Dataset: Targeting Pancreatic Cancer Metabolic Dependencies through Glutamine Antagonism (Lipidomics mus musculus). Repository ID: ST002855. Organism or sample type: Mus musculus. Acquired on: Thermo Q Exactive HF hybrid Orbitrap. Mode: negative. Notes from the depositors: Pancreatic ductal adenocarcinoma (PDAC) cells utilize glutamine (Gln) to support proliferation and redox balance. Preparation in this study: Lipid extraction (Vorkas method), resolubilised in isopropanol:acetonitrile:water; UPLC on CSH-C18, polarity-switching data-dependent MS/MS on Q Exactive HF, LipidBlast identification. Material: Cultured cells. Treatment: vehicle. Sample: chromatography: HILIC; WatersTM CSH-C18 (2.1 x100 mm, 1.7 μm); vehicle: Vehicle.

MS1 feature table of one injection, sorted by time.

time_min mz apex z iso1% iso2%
11.87 672.4983 1.9e4 1 38 -
11.87 732.4981 9.4e3 1 62 -
11.87 830.5546 7.1e3 - - -
11.90 787.5984 3.3e4 1 42 17
11.90 810.5657 1.6e4 1 46 -
11.90 812.5457 1.3e4 1 39 -
11.90 956.5242 6.3e3 - - -
11.92 659.5136 2.1e4 1 57 -
11.92 747.5191 1.2e4 - - -
11.92 899.5664 9.6e3 - - -
11.92 953.5753 9.4e3 - - -
11.92 910.5152 7.4e3 - - -
11.92 1604.1097 6.6e3 1 98 -
11.94 916.5077 2.4e4 - - -
11.94 948.5504 2.0e4 1 56 -
11.94 943.5267 1.8e4 - - -
11.94 933.4974 1.7e4 1 30 -
11.94 1016.5381 1.5e4 1 40 -
11.94 934.5346 1.4e4 1 54 -
11.94 1090.5425 1.4e4 1 49 -
11.94 1009.5429 1.4e4 1 41 -
11.94 824.4756 1.4e4 1 40 60
11.94 806.5563 9.6e3 - - -
11.94 994.5244 9.3e3 1 59 -
11.94 1000.4795 8.2e3 - - -
11.94 946.4761 7.4e3 1 47 -
11.94 1012.5251 7.4e3 1 61 -
11.94 935.4677 7.3e3 1 57 -
11.94 888.5388 7.2e3 1 67 -
11.94 612.3943 7.1e3 - - -
11.94 394.2883 6.3e3 - - -
11.96 954.5670 6.6e4 1 51 18
11.96 828.5068 6.2e4 1 46 12
11.96 716.5242 6.0e4 1 47 13
11.96 848.5198 5.7e4 1 60 34
11.96 875.5390 5.0e4 1 51 15
11.96 926.5363 5.0e4 1 50 15
11.96 844.5327 4.3e4 1 52 17
11.96 1022.5548 3.8e4 1 48 -
11.96 851.4937 2.4e4 1 47 33
